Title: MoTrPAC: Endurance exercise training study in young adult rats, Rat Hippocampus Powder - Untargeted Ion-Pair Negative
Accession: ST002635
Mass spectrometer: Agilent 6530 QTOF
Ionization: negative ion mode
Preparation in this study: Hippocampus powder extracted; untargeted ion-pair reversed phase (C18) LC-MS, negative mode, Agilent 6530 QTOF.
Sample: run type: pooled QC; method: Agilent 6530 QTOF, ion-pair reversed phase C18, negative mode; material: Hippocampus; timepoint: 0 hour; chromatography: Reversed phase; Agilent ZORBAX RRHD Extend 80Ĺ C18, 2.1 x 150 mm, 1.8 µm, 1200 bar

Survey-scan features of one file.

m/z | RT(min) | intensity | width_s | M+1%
509.156 | 15.05 | 2.9e3 | 5 | -
844.516 | 15.05 | 2.7e3 | 6 | -
833.280 | 15.05 | 2.6e3 | 5 | -
564.334 | 15.05 | 2.4e3 | 4 | 46
1182.656 | 15.05 | 2.3e3 | 5 | 54
827.330 | 15.05 | 2.2e3 | 5 | -
830.501 | 15.05 | 2.1e3 | 5 | 52
594.133 | 15.05 | 2.0e3 | 5 | -
447.215 | 15.05 | 1.9e3 | 4 | -
503.207 | 15.05 | 1.3e3 | 6 | -
283.264 | 15.05 | 1.1e3 | 11 | -
421.204 | 15.07 | 3.5e3 | 5 | -
496.233 | 15.07 | 2.6e3 | 4 | -
679.112 | 15.07 | 2.2e3 | 4 | -
328.197 | 15.07 | 1.3e3 | 6 | -
1113.468 | 15.07 | 1.2e3 | 4 | -
628.314 | 15.12 | 4.9e3 | 5 | 40
631.288 | 15.12 | 4.7e3 | 4 | 44
468.993 | 15.12 | 3.1e3 | 4 | -
996.664 | 15.12 | 2.7e3 | 4 | -
680.313 | 15.12 | 2.2e3 | 4 | -
667.572 | 15.12 | 1.8e3 | 4 | 48
1007.134 | 15.12 | 1.5e3 | 4 | -
592.974 | 15.12 | 1.1e3 | 4 | -
1076.570 | 15.13 | 3.9e3 | 4 | 73
130.934 | 15.13 | 3.3e3 | 4 | -
956.046 | 15.13 | 3.2e3 | 4 | 39
656.781 | 15.13 | 3.0e3 | 4 | -
1081.634 | 15.13 | 2.7e3 | 4 | -
452.244 | 15.13 | 2.7e3 | 4 | -
1161.541 | 15.13 | 2.4e3 | 4 | -
486.838 | 15.13 | 2.3e3 | 4 | -
724.248 | 15.13 | 2.3e3 | 4 | -
112.977 | 15.13 | 2.0e3 | 4 | -
570.285 | 15.13 | 1.9e3 | 4 | -
595.949 | 15.13 | 1.8e3 | 4 | -
367.203 | 15.13 | 1.4e3 | 4 | -
983.919 | 15.15 | 4.4e3 | 4 | 21
1067.103 | 15.15 | 4.1e3 | 4 | -
741.751 | 15.15 | 4.1e3 | 4 | -
